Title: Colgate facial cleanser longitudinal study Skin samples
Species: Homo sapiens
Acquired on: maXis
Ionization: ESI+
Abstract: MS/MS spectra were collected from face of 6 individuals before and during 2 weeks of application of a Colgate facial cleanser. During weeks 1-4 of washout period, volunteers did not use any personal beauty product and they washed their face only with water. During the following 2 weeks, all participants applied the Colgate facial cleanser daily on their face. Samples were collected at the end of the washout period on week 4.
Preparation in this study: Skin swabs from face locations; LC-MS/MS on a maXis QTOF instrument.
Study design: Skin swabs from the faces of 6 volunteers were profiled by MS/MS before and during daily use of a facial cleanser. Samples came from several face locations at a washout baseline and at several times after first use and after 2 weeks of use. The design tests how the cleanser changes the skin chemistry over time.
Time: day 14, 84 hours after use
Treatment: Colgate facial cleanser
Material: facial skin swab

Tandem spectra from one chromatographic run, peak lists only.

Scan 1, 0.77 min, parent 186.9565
mass/charge    height
99.0481        10
128.9493       17
145.9364       10
146.0595       18
146.9666       10
163.9415       31
170.0651       20
181.9499       100
181.9911       9
182.9614       12

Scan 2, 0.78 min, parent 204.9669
mass/charge    height
121.0146       3
127.0457       2
144.0724       2
146.0598       6
159.0725       3
159.0912       7
160.0753       3
181.9524       5
188.0705       100
189.0729       14

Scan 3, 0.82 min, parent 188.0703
mass/charge    height
99.0117        16
132.1083       17
141.9517       16
144.0488       16
145.9260       17
146.0549       45
171.0567       16
188.0733       100

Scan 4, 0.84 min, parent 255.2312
mass/charge    height
95.0831        20
115.0722       18
141.1636       17
149.1354       17
167.1479       16
195.1056       21
195.1798       36
219.2149       27
237.2223       100
255.2283       57

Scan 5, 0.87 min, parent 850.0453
mass/charge    height
220.9658       7
227.9226       7
471.9580       8
543.9590       14
563.9771       6
675.9848       26
676.9863       6
808.0047       100
809.0071       19
850.0473       53

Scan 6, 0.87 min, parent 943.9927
mass/charge    height
320.2227       5
323.2251       4
337.0976       3
433.8870       4
583.0459       3
587.9264       4
721.9883       3
868.9155       4
914.8469       3
943.9905       100

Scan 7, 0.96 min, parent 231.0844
mass/charge    height
86.0954        12
186.0079       8
229.2171       11
231.0844       100

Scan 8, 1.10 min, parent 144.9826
mass/charge    height
104.9582       17
119.9972       23
120.0221       21
121.9676       100
125.9801       15
126.9732       16
144.9846       85

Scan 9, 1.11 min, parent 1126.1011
mass/charge    height
188.0706       30
205.0678       5
205.0996       100
206.1001       12
207.1010       6
361.9212       7
643.8611       6
922.0128       25
923.0356       6
943.9950       9

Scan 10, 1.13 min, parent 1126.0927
mass/charge    height
118.0660       4
188.0729       33
189.0798       11
205.0964       100
206.1004       11
207.1040       6
677.9713       6
790.0140       5
922.0181       15
923.0084       7

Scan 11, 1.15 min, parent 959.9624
mass/charge    height
265.0229       15
331.1904       18
468.0208       22
565.9662       22
566.9348       27
711.9536       17
825.9779       23
925.1157       23
957.9938       91
959.9726       100

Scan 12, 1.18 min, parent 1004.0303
mass/charge    height
84.0818        22
249.0671       18
357.9678       17
422.9379       14
590.7238       11
670.9919       12
816.7368       11
943.9874       100
944.9874       19
945.9943       18

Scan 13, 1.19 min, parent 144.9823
mass/charge    height
121.9655       47
122.0239       21
131.9545       15
144.9811       100

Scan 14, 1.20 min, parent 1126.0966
mass/charge    height
133.9796       5
188.0716       68
189.0760       6
205.0970       100
451.9566       4
454.9364       5
758.0635       4
922.0104       33
922.9935       7
923.0428       6

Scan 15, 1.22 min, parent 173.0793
mass/charge    height
150.0109       16
173.0817       100

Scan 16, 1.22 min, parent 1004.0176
mass/charge    height
497.0567       5
608.8387       6
627.9751       7
657.8401       6
677.9614       6
790.0076       5
802.0332       4
805.1607       7
943.9968       100
944.9972       29

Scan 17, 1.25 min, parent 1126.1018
mass/charge    height
188.0691       47
189.0718       3
205.0970       100
206.0950       9
542.9663       3
789.9978       8
922.0056       33
923.0308       4
923.9956       3
943.9794       2

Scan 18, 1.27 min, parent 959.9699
mass/charge    height
238.1143       27
255.0089       22
306.8335       19
312.0156       22
424.9335       16
522.9523       27
825.9775       19
940.9722       32
957.9988       100
959.9809       48

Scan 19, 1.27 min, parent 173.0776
mass/charge    height
113.9520       13
143.9758       100
154.9595       56

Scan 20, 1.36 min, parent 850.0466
mass/charge    height
175.9934       5
543.9592       5
563.9830       5
655.9730       12
675.9871       26
676.9929       6
695.9826       5
808.0035       100
808.9968       17
850.0490       40

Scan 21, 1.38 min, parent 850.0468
mass/charge    height
155.0011       6
299.9217       13
391.9328       7
563.9721       8
655.9910       10
675.9733       10
676.0067       9
808.0012       100
809.0081       23
850.0474       55

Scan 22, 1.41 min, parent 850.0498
mass/charge    height
288.0385       4
299.9295       6
451.9800       5
543.9539       7
563.9690       14
655.9589       7
675.9941       8
807.9969       100
809.0052       19
850.0595       29

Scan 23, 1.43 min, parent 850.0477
mass/charge    height
236.9568       9
319.9278       11
359.9333       4
431.9424       7
441.9986       4
452.9586       4
675.9836       16
808.0000       100
809.0015       23
850.0439       38

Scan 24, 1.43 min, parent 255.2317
mass/charge    height
95.0826        40
158.1584       58
195.1724       48
208.0898       41
214.9100       55
219.1286       49
219.2108       100
237.2239       70
239.2148       48
253.0838       40

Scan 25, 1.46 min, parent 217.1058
mass/charge    height
87.0387        24
155.0736       8
173.0782       25
182.0619       38
186.0440       22
200.1582       36
217.1067       100

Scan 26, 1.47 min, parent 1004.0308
mass/charge    height
84.9136        12
85.0822        17
257.0784       13
364.8096       13
458.8945       13
571.0113       9
638.4492       17
918.0015       13
943.9861       100
945.0048       38

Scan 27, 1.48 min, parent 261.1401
mass/charge    height
84.0415        16
111.0821       12
132.1084       26
198.1086       27
227.1910       3
243.2303       20
244.1145       16
245.2272       11
261.1407       100

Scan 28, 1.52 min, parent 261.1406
mass/charge    height
132.1001       28
188.0707       24
198.1062       14
199.1190       11
209.1977       15
243.1536       10
244.1567       4
246.1632       9
261.1414       100

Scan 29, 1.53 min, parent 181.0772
mass/charge    height
131.9740       35
141.9590       33
142.9633       12
157.9794       20
158.9863       26
159.9729       56
163.0963       22
175.9796       13
181.0750       100

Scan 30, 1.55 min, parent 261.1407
mass/charge    height
97.0636        19
130.0544       15
132.0985       19
167.1039       18
175.0968       18
198.1105       21
242.0123       17
243.2317       12
261.1411       100

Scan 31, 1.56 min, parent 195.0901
mass/charge    height
102.0606       35
108.9612       17
138.0634       25
167.9694       25
177.1083       16
195.0896       100

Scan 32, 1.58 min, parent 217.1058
mass/charge    height
120.9680       17
144.0818       32
154.9937       21
171.0788       16
181.0872       20
198.0030       3
200.2004       11
209.0667       11
210.9625       13
217.1022       100

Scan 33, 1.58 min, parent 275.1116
mass/charge    height
202.0906       20
255.1186       12
270.0624       17
273.1636       10
275.1097       100

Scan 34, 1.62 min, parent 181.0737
mass/charge    height
124.0521       33
141.9654       21
157.9758       11
159.9714       21
163.1003       17
181.0699       100

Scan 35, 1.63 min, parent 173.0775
mass/charge    height
121.4006       6
153.1232       11
173.0802       100

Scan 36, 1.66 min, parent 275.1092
mass/charge    height
186.0937       13
228.9704       3
275.1099       100

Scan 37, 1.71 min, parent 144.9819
mass/charge    height
103.9581       5
104.0056       8
121.9681       100

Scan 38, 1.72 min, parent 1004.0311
mass/charge    height
84.0814        13
269.1800       10
311.1830       9
334.8244       9
436.0761       10
470.0844       9
546.9614       12
943.9916       100
945.0034       9
945.0576       10

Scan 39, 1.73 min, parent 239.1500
mass/charge    height
85.1035        29
89.0619        15
123.1142       15
133.0899       35
174.0908       6
239.1518       100

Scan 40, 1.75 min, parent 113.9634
mass/charge    height
113.9672       20
114.0539       9
114.0922       100

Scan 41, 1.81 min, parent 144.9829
mass/charge    height
121.9645       100
126.9671       20
144.9794       56

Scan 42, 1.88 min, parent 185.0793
mass/charge    height
114.9697       5
117.9796       4
124.0910       20
160.9658       20
179.9820       15
185.0781       100

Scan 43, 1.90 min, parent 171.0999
mass/charge    height
143.9922       7
153.0492       14
171.0959       100

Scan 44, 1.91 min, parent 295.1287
mass/charge    height
137.0811       34
165.0535       31
166.0868       100
167.1403       25
241.1719       30
249.1289       36
255.2274       31
263.2410       27
272.0092       31
288.9913       27

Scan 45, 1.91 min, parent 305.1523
mass/charge    height
135.1178       77
181.1283       75
202.9693       68
219.1704       87
244.0910       100
251.2422       92
303.1456       77

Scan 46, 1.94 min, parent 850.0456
mass/charge    height
227.9342       4
543.9591       10
655.9628       5
675.9776       7
693.9942       5
695.9904       5
808.0038       100
809.0053       29
810.0035       5
850.0485       55

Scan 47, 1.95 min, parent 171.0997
mass/charge    height
125.0990       10
153.9447       6
167.1473       3
171.0978       100

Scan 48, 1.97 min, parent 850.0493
mass/charge    height
175.9884       5
238.9551       5
245.9328       5
268.9273       4
299.9332       5
655.9649       6
675.9951       22
808.0041       100
809.0127       20
850.0491       53

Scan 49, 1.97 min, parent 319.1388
mass/charge    height
167.0376       14
183.0991       21
187.1063       13
240.0779       14
247.0624       14
261.0910       11
293.1371       16
311.2048       12
317.2072       14
319.1381       100

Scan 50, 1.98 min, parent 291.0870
mass/charge    height
139.0394       48
147.0452       19
148.0485       22
165.0589       26
205.0898       21
207.0665       22
214.1261       33
263.0823       23
289.1198       25
291.0891       100

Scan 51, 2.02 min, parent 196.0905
mass/charge    height
127.0374       21
137.0936       35
141.9851       17
151.0426       28
196.0917       100

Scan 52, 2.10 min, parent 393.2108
mass/charge    height
181.0747       33
185.0089       38
201.0223       46
283.1440       100
295.1745       56
304.1281       85
325.1172       40
327.1738       62
350.2387       56
389.3476       14

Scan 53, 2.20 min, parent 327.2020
mass/charge    height
107.0489       27
120.0821       25
133.0881       46
166.1016       25
174.9918       25
221.1350       33
265.1357       27
285.2946       37
304.3090       29
327.2025       100

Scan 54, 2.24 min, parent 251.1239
mass/charge    height
111.1182       46
138.0886       58
151.0697       49
188.0893       47
191.1072       71
215.1667       51
221.0829       67
233.1079       85
241.0388       67
245.9638       100

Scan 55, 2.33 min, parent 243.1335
mass/charge    height
95.0811        18
109.0699       43
173.9746       42
197.1280       100
210.2405       12
219.9607       34
225.1290       35
225.1386       44

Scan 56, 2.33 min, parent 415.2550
mass/charge    height
89.0597        33
129.0652       17
133.0890       23
177.1157       19
178.0485       18
221.1329       18
283.1765       18
284.1926       16
413.2720       20
415.2587       100

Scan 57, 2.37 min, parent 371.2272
mass/charge    height
133.0881       59
135.0992       12
177.1101       21
178.1115       13
325.0843       13
327.1960       11
355.1605       22
369.2263       11
369.2928       11
371.2231       100

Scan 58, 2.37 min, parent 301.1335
mass/charge    height
89.0617        17
116.0765       25
159.0921       52
203.1484       24
223.0937       18
245.0683       17
257.1912       16
285.1032       18
287.0747       19
301.1313       100

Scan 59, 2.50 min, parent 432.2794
mass/charge    height
133.0828       17
177.1128       17
178.1140       6
221.1410       8
235.9950       6
244.0890       6
415.1325       8
415.2533       100
416.2519       19
432.2748       76

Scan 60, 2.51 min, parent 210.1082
mass/charge    height
172.0562       56
174.0982       66
183.1457       68
192.1500       100
195.1450       43
210.1055       94
